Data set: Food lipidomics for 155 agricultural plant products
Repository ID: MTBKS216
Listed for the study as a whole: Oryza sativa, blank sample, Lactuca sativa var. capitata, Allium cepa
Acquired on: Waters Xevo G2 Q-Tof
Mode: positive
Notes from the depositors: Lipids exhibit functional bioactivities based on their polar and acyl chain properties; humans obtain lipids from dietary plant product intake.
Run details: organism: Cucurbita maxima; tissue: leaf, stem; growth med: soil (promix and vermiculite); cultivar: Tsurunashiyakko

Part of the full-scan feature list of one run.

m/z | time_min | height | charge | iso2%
952.832 | 8.97 | 1.3e3 | - | -
803.756 | 8.97 | 7.0e2 | - | -
666.629 | 8.97 | 3.1e2 | - | -
838.795 | 8.98 | 1.0e3 | - | -
714.503 | 8.98 | 4.3e2 | - | -
183.100 | 8.98 | 5.9e2 | - | -
710.492 | 8.98 | 5.0e2 | - | -
209.083 | 8.98 | 3.1e2 | - | -
879.614 | 8.99 | 1.1e3 | 1 | -
795.702 | 8.99 | 6.7e2 | - | -
780.546 | 8.99 | 4.3e2 | - | -
843.772 | 8.99 | 4.3e2 | - | -
149.135 | 8.99 | 3.4e2 | - | -
170.128 | 8.99 | 1.2e3 | - | -
393.349 | 8.99 | 6.1e2 | - | -
167.032 | 8.99 | 4.8e2 | - | -
369.349 | 8.99 | 2.9e2 | - | -
832.788 | 9.00 | 1.4e3 | - | -
188.957 | 9.00 | 1.0e3 | - | -
978.838 | 9.00 | 5.4e2 | - | -
562.534 | 9.00 | 4.7e2 | - | -
833.771 | 9.00 | 4.4e2 | - | -
1368.254 | 9.00 | 4.1e2 | - | -
676.616 | 9.00 | 1.3e3 | - | -
537.436 | 9.00 | 7.3e2 | - | -
271.244 | 9.00 | 3.0e2 | - | -
1020.813 | 9.01 | 6.6e2 | - | -
881.592 | 9.01 | 4.1e2 | - | -
881.620 | 9.01 | 8.4e2 | - | -
327.303 | 9.01 | 7.2e2 | - | -
719.635 | 9.01 | 5.1e2 | 1 | -
689.504 | 9.01 | 5.0e2 | - | -
285.257 | 9.01 | 4.5e2 | - | -
392.283 | 9.01 | 4.2e2 | - | -
205.192 | 9.01 | 3.1e2 | - | -
190.960 | 9.02 | 7.7e2 | - | -
367.335 | 9.02 | 4.7e2 | - | -
695.465 | 9.02 | 4.1e2 | - | -
979.848 | 9.02 | 4.1e2 | - | -
691.639 | 9.02 | 3.8e2 | - | -
562.513 | 9.02 | 3.1e2 | - | -
169.130 | 9.02 | 3.9e2 | - | -
689.629 | 9.02 | 3.6e2 | - | -
149.929 | 9.02 | 1.5e3 | - | -
693.441 | 9.02 | 9.8e2 | - | -
547.518 | 9.02 | 7.4e2 | - | -
129.097 | 9.02 | 3.2e2 | - | -
714.531 | 9.02 | 3.1e2 | - | -
397.377 | 9.03 | 9.6e2 | - | -
190.957 | 9.03 | 8.7e2 | - | -
1022.914 | 9.03 | 8.6e2 | - | -
691.508 | 9.03 | 4.4e2 | - | -
696.467 | 9.03 | 3.2e2 | - | -
880.638 | 9.03 | 3.0e2 | - | -
831.793 | 9.03 | 8.8e2 | - | -
1033.832 | 9.03 | 5.4e2 | - | -
1125.881 | 9.03 | 5.4e2 | - | -
882.621 | 9.03 | 4.7e2 | - | -
895.549 | 9.03 | 3.1e2 | - | -
688.491 | 9.04 | 1.3e3 | - | -
865.811 | 9.04 | 6.0e2 | - | -
791.757 | 9.04 | 5.1e2 | - | -
1064.927 | 9.04 | 4.5e2 | - | -
795.692 | 9.04 | 4.0e2 | - | -
892.548 | 9.04 | 3.3e2 | - | -
537.445 | 9.04 | 6.4e2 | - | -
894.524 | 9.04 | 5.0e2 | - | -
241.196 | 9.04 | 4.6e2 | - | -
802.769 | 9.05 | 8.1e2 | - | -
756.559 | 9.05 | 6.3e2 | - | -
1020.826 | 9.05 | 5.1e2 | - | -
843.774 | 9.05 | 3.2e2 | - | -
864.801 | 9.05 | 8.0e2 | - | -
689.494 | 9.05 | 6.0e2 | - | -
1032.839 | 9.05 | 5.1e2 | - | -
780.561 | 9.05 | 3.4e2 | - | -
1062.946 | 9.05 | 3.3e2 | - | -
713.490 | 9.05 | 3.0e2 | - | -
1024.874 | 9.06 | 5.2e2 | - | -
1024.923 | 9.06 | 4.8e2 | - | -
749.543 | 9.06 | 3.9e2 | - | -
778.537 | 9.06 | 3.6e2 | - | -
207.155 | 9.06 | 3.2e2 | - | -
987.867 | 9.06 | 3.8e2 | - | -
853.809 | 9.06 | 3.1e2 | - | -
1023.898 | 9.07 | 1.2e3 | - | -
171.148 | 9.07 | 3.6e2 | - | -
864.786 | 9.08 | 4.7e2 | - | -
1023.837 | 9.10 | 8.5e2 | - | -
691.509 | 9.10 | 3.5e2 | - | -
1022.870 | 9.12 | 9.4e2 | - | -
675.599 | 9.12 | 7.0e2 | - | -
392.289 | 9.12 | 6.1e2 | - | -
167.031 | 9.12 | 4.8e2 | - | -
758.579 | 9.12 | 4.3e2 | - | -
688.508 | 9.12 | 7.9e2 | - | -
171.150 | 9.12 | 3.4e2 | - | -
902.846 | 9.13 | 1.0e3 | - | -
756.539 | 9.13 | 7.1e2 | - | -
712.489 | 9.13 | 5.5e2 | - | -
792.569 | 9.13 | 4.5e2 | - | -
842.782 | 9.14 | 6.8e2 | - | -
981.896 | 9.14 | 5.2e2 | - | -
671.465 | 9.14 | 3.4e2 | - | -
190.959 | 9.14 | 8.6e2 | - | -
395.368 | 9.14 | 7.5e2 | - | -
693.442 | 9.14 | 4.5e2 | - | -
738.710 | 9.14 | 3.8e2 | - | -
1070.745 | 9.14 | 3.1e2 | - | -
1020.894 | 9.15 | 1.3e3 | - | -
928.833 | 9.15 | 1.1e3 | - | -
693.639 | 9.15 | 9.2e2 | - | -
690.523 | 9.15 | 4.9e2 | 1 | -
129.101 | 9.15 | 4.5e2 | - | -
1004.860 | 9.15 | 3.0e2 | - | -
995.836 | 9.15 | 1.0e3 | - | -
756.567 | 9.15 | 7.7e2 | - | -
1068.745 | 9.15 | 4.9e2 | - | -
829.802 | 9.15 | 4.6e2 | - | -
1049.916 | 9.15 | 3.3e2 | - | -
1351.380 | 9.15 | 3.0e2 | 1 | 53
1069.743 | 9.16 | 7.0e2 | - | -
675.611 | 9.16 | 6.1e2 | - | -
999.786 | 9.16 | 5.8e2 | - | -
167.033 | 9.16 | 4.9e2 | - | -
1021.919 | 9.16 | 4.2e2 | - | -
983.847 | 9.16 | 3.1e2 | - | -
1081.959 | 9.16 | 3.0e2 | - | -
170.131 | 9.17 | 1.1e3 | - | -
1108.952 | 9.17 | 4.3e2 | - | -
749.616 | 9.17 | 7.0e2 | - | -
848.752 | 9.18 | 9.0e2 | 1 | -
693.651 | 9.18 | 5.2e2 | - | -
338.343 | 9.18 | 4.3e2 | - | -
693.451 | 9.18 | 4.2e2 | - | -
170.129 | 9.19 | 1.2e3 | - | -
832.786 | 9.19 | 9.1e2 | - | -
689.492 | 9.19 | 5.1e2 | - | -
999.803 | 9.19 | 4.5e2 | - | -
828.806 | 9.19 | 4.1e2 | - | -
1036.850 | 9.19 | 3.9e2 | - | -
1081.710 | 9.20 | 1.1e3 | - | -
1020.884 | 9.20 | 9.4e2 | 1 | -
997.798 | 9.20 | 9.1e2 | - | -
1082.730 | 9.20 | 8.5e2 | - | -
854.816 | 9.20 | 7.6e2 | - | -
871.803 | 9.20 | 4.9e2 | 1 | -
852.794 | 9.21 | 1.0e3 | 1 | -
1023.913 | 9.21 | 3.0e2 | - | -
919.642 | 9.21 | 2.9e2 | - | -
688.508 | 9.22 | 8.2e2 | - | -
188.957 | 9.22 | 6.7e2 | - | -
1108.938 | 9.22 | 6.6e2 | 1 | -
976.811 | 9.22 | 4.6e2 | - | -
149.933 | 9.22 | 4.4e2 | - | -
757.560 | 9.22 | 4.2e2 | - | -
338.336 | 9.22 | 3.7e2 | - | -
1083.726 | 9.24 | 1.5e3 | 1 | 19
996.854 | 9.24 | 5.6e2 | - | -
738.774 | 9.24 | 5.3e2 | - | -
710.462 | 9.24 | 5.3e2 | - | -
975.823 | 9.24 | 4.3e2 | - | -
1022.828 | 9.24 | 4.2e2 | 1 | -
695.473 | 9.24 | 3.5e2 | - | -
758.569 | 9.25 | 5.5e2 | - | -
118.085 | 9.25 | 3.5e2 | - | -
955.848 | 9.26 | 6.9e2 | - | -
954.861 | 9.26 | 6.8e2 | - | -
537.445 | 9.26 | 4.1e2 | - | -
689.479 | 9.26 | 3.7e2 | - | -
190.960 | 9.27 | 8.1e2 | - | -
712.502 | 9.27 | 4.9e2 | - | -
156.113 | 9.27 | 3.9e2 | - | -
878.822 | 9.27 | 1.5e3 | 1 | -
848.738 | 9.27 | 5.9e2 | - | -
611.661 | 9.29 | 7.5e2 | - | -
714.501 | 9.29 | 6.0e2 | - | -
710.471 | 9.30 | 5.4e2 | - | -
636.666 | 9.30 | 5.4e2 | - | -
706.656 | 9.30 | 3.3e2 | - | -
753.753 | 9.31 | 6.8e2 | - | -
671.470 | 9.31 | 6.4e2 | - | -
696.665 | 9.31 | 5.5e2 | - | -
573.488 | 9.31 | 4.6e2 | - | -
895.549 | 9.31 | 3.6e2 | - | -
689.493 | 9.32 | 7.0e2 | - | -
720.667 | 9.32 | 6.8e2 | - | -
872.572 | 9.32 | 5.7e2 | - | -
1019.862 | 9.32 | 4.1e2 | - | -
281.244 | 9.32 | 3.4e2 | - | -
757.551 | 9.32 | 3.0e2 | - | -
610.645 | 9.33 | 1.5e3 | 1 | -
830.709 | 9.33 | 1.4e3 | - | -
893.550 | 9.33 | 8.0e2 | - | -
279.157 | 9.33 | 7.4e2 | - | -
696.637 | 9.34 | 6.8e2 | - | -
693.457 | 9.34 | 6.4e2 | - | -
780.542 | 9.34 | 6.3e2 | 1 | -
129.103 | 9.34 | 4.1e2 | - | -
593.618 | 9.35 | 8.3e2 | - | -
1039.959 | 9.35 | 4.7e2 | - | -
728.689 | 9.35 | 5.6e2 | - | -
695.463 | 9.35 | 4.8e2 | - | -
819.782 | 9.35 | 1.6e3 | 1 | -
545.512 | 9.35 | 1.2e3 | - | -
905.838 | 9.35 | 9.8e2 | - | -
690.502 | 9.35 | 9.5e2 | - | -
674.694 | 9.35 | 5.5e2 | - | -
338.342 | 9.35 | 5.0e2 | - | -
721.672 | 9.35 | 4.4e2 | - | -
922.846 | 9.35 | 4.1e2 | - | -
574.497 | 9.35 | 3.5e2 | - | -
883.818 | 9.35 | 3.2e2 | - | -
111.092 | 9.35 | 3.1e2 | - | -
832.717 | 9.36 | 1.6e3 | - | -
391.283 | 9.36 | 1.6e3 | 1 | -
398.383 | 9.36 | 6.6e2 | - | -
907.508 | 9.36 | 4.3e2 | - | -
671.462 | 9.36 | 3.3e2 | - | -
674.662 | 9.36 | 1.0e3 | - | -
716.509 | 9.36 | 7.6e2 | - | -
712.488 | 9.36 | 7.0e2 | 1 | -
675.682 | 9.36 | 5.0e2 | - | -
735.685 | 9.36 | 3.8e2 | 1 | -
411.380 | 9.36 | 3.5e2 | - | -
804.786 | 9.36 | 3.0e2 | - | -
688.490 | 9.37 | 1.5e3 | - | -
188.957 | 9.37 | 1.1e3 | - | -
546.515 | 9.37 | 5.0e2 | - | -
995.857 | 9.37 | 3.8e2 | - | -
691.508 | 9.37 | 3.6e2 | - | -
207.159 | 9.37 | 3.4e2 | - | -
717.449 | 9.37 | 3.3e2 | - | -
871.573 | 9.37 | 1.3e3 | 1 | -
395.366 | 9.37 | 1.0e3 | - | -
859.802 | 9.38 | 5.1e2 | - | -
907.640 | 9.38 | 4.5e2 | - | -
894.562 | 9.38 | 4.5e2 | - | -
149.933 | 9.38 | 8.3e2 | - | -
845.799 | 9.38 | 5.8e2 | - | -
1038.955 | 9.38 | 4.4e2 | - | -
395.382 | 9.38 | 3.5e2 | - | -
190.961 | 9.38 | 6.9e2 | - | -
167.036 | 9.38 | 4.7e2 | - | -
171.148 | 9.38 | 4.5e2 | - | -
711.474 | 9.39 | 3.5e2 | - | -
804.772 | 9.40 | 4.2e2 | - | -
396.378 | 9.40 | 3.8e2 | - | -
805.743 | 9.40 | 3.2e2 | - | -
397.390 | 9.40 | 7.6e2 | - | -
894.532 | 9.40 | 4.4e2 | - | -
747.671 | 9.40 | 4.0e2 | - | -
668.641 | 9.40 | 2.9e2 | - | -
893.556 | 9.41 | 7.8e2 | - | -
912.824 | 9.41 | 5.6e2 | - | -
396.366 | 9.41 | 4.7e2 | - | -
1039.974 | 9.41 | 3.5e2 | - | -
716.542 | 9.41 | 3.4e2 | - | -
867.814 | 9.41 | 3.3e2 | - | -
664.685 | 9.41 | 7.8e2 | - | -
279.164 | 9.41 | 4.8e2 | - | -
881.829 | 9.42 | 9.4e2 | - | -
395.358 | 9.42 | 8.9e2 | - | -
369.350 | 9.42 | 7.7e2 | - | -
758.565 | 9.42 | 6.4e2 | - | -
756.559 | 9.42 | 5.7e2 | 1 | -
912.860 | 9.42 | 3.5e2 | - | -
726.720 | 9.42 | 3.0e2 | - | -
682.653 | 9.42 | 5.3e2 | - | -
1049.891 | 9.42 | 4.2e2 | - | -
411.394 | 9.42 | 3.2e2 | - | -
669.648 | 9.42 | 3.6e2 | - | -
792.558 | 9.42 | 3.5e2 | - | -
895.537 | 9.42 | 3.1e2 | - | -
688.505 | 9.43 | 8.1e2 | - | -
919.648 | 9.43 | 6.9e2 | - | -
893.545 | 9.43 | 6.6e2 | - | -
980.857 | 9.43 | 5.0e2 | - | -
241.200 | 9.43 | 3.2e2 | - | -
910.811 | 9.43 | 3.0e2 | - | -
873.563 | 9.43 | 2.9e2 | - | -
922.650 | 9.43 | 5.4e2 | - | -
646.648 | 9.43 | 4.9e2 | - | -
671.459 | 9.43 | 3.8e2 | - | -
188.955 | 9.44 | 9.9e2 | - | -
693.445 | 9.44 | 6.6e2 | - | -
690.521 | 9.44 | 4.7e2 | 1 | 45
872.798 | 9.44 | 1.4e3 | 1 | -
664.693 | 9.44 | 8.1e2 | - | -
645.654 | 9.44 | 7.4e2 | - | -
981.875 | 9.45 | 4.8e2 | - | -
149.030 | 9.45 | 4.1e2 | - | -
689.479 | 9.45 | 3.4e2 | - | -
715.427 | 9.45 | 3.0e2 | - | -
646.666 | 9.45 | 5.3e2 | - | -
1051.859 | 9.45 | 4.8e2 | - | -
689.515 | 9.45 | 4.5e2 | - | -
782.581 | 9.45 | 3.6e2 | - | -
872.852 | 9.45 | 3.0e2 | - | -
712.498 | 9.46 | 4.8e2 | - | -
410.387 | 9.46 | 1.2e3 | - | -
950.838 | 9.46 | 5.4e2 | - | -
682.640 | 9.46 | 4.5e2 | 1 | -
167.032 | 9.46 | 4.3e2 | - | -
209.075 | 9.46 | 3.1e2 | - | -
910.860 | 9.46 | 4.7e2 | - | -
695.431 | 9.46 | 3.7e2 | - | -
690.507 | 9.47 | 7.4e2 | - | -
338.338 | 9.47 | 4.4e2 | - | -
1000.679 | 9.47 | 3.9e2 | - | -
993.836 | 9.47 | 3.6e2 | - | -
279.157 | 9.47 | 3.2e2 | - | -
950.874 | 9.47 | 5.7e2 | - | -
866.818 | 9.47 | 5.0e2 | - | -
645.650 | 9.47 | 5.0e2 | - | -
391.279 | 9.48 | 1.1e3 | - | -
894.538 | 9.48 | 5.2e2 | - | -
547.508 | 9.48 | 8.5e2 | - | -
710.468 | 9.48 | 6.9e2 | - | -
664.682 | 9.48 | 4.9e2 | - | -
861.814 | 9.48 | 3.8e2 | - | -
573.493 | 9.48 | 3.4e2 | - | -
992.867 | 9.48 | 3.3e2 | - | -
1006.854 | 9.48 | 3.3e2 | - | -
1048.842 | 9.48 | 3.0e2 | - | -
129.101 | 9.49 | 5.0e2 | - | -
694.663 | 9.49 | 3.5e2 | - | -
950.859 | 9.49 | 8.0e2 | - | -
896.822 | 9.49 | 6.1e2 | - | -
999.684 | 9.49 | 5.8e2 | 1 | -
951.847 | 9.49 | 4.5e2 | - | -
768.764 | 9.49 | 4.1e2 | - | -
758.576 | 9.49 | 2.9e2 | - | -
859.806 | 9.50 | 1.1e3 | - | -
714.494 | 9.50 | 7.1e2 | - | -
999.715 | 9.50 | 5.5e2 | - | -
823.735 | 9.50 | 4.0e2 | 1 | -
171.149 | 9.50 | 3.5e2 | - | -
575.510 | 9.50 | 3.4e2 | - | -
871.787 | 9.50 | 7.2e2 | - | -
547.519 | 9.50 | 5.6e2 | - | -
693.457 | 9.50 | 4.7e2 | - | -
241.199 | 9.50 | 4.6e2 | - | -
188.958 | 9.50 | 8.6e2 | - | -
907.653 | 9.50 | 6.8e2 | - | -
427.378 | 9.50 | 4.6e2 | - | -
893.844 | 9.50 | 4.5e2 | - | -
818.770 | 9.51 | 1.3e3 | - | -
949.865 | 9.51 | 1.1e3 | - | -
338.344 | 9.51 | 4.0e2 | - | -
896.839 | 9.51 | 3.7e2 | - | -
217.192 | 9.51 | 3.1e2 | - | -
949.847 | 9.51 | 8.7e2 | - | -
714.515 | 9.51 | 5.7e2 | - | -
562.539 | 9.51 | 4.2e2 | - | -
1000.717 | 9.51 | 4.1e2 | - | -
716.521 | 9.51 | 3.6e2 | - | -
999.696 | 9.52 | 7.8e2 | - | -
537.443 | 9.52 | 5.4e2 | - | -
872.821 | 9.52 | 4.9e2 | - | -
1022.835 | 9.52 | 3.3e2 | - | -
823.719 | 9.52 | 2.9e2 | - | -
190.958 | 9.53 | 1.0e3 | - | -
831.800 | 9.53 | 8.0e2 | - | -
170.125 | 9.53 | 7.9e2 | - | -
710.462 | 9.53 | 5.9e2 | - | -
1060.954 | 9.53 | 4.9e2 | - | -
892.821 | 9.53 | 4.8e2 | - | -
279.157 | 9.53 | 4.6e2 | - | -
866.833 | 9.53 | 3.1e2 | - | -
818.761 | 9.53 | 1.2e3 | - | -
893.514 | 9.53 | 5.2e2 | - | -
893.540 | 9.53 | 6.4e2 | - | -
537.429 | 9.53 | 3.9e2 | - | -
831.730 | 9.53 | 3.8e2 | - | -
111.092 | 9.53 | 3.2e2 | - | -
694.450 | 9.53 | 3.0e2 | - | -
861.821 | 9.54 | 4.5e2 | - | -
871.564 | 9.54 | 1.2e3 | - | -
844.785 | 9.54 | 6.6e2 | - | -
831.791 | 9.54 | 5.9e2 | - | -
932.852 | 9.54 | 3.7e2 | - | -
171.145 | 9.54 | 3.4e2 | - | -
1022.889 | 9.54 | 3.0e2 | - | -
1050.860 | 9.55 | 1.2e3 | - | -
170.134 | 9.56 | 7.9e2 | - | -
1020.885 | 9.56 | 6.8e2 | - | -
894.555 | 9.56 | 5.4e2 | - | -
930.852 | 9.56 | 1.5e3 | - | -
392.280 | 9.56 | 5.3e2 | - | -
536.440 | 9.57 | 7.3e2 | - | -
951.868 | 9.57 | 4.9e2 | - | -
149.023 | 9.57 | 1.1e3 | - | -
536.427 | 9.57 | 9.2e2 | - | -
710.486 | 9.57 | 8.1e2 | - | -
713.486 | 9.57 | 3.2e2 | - | -
931.856 | 9.58 | 8.5e2 | - | -
716.521 | 9.58 | 3.1e2 | 1 | -
409.379 | 9.58 | 1.4e3 | - | -
410.388 | 9.58 | 7.2e2 | - | -
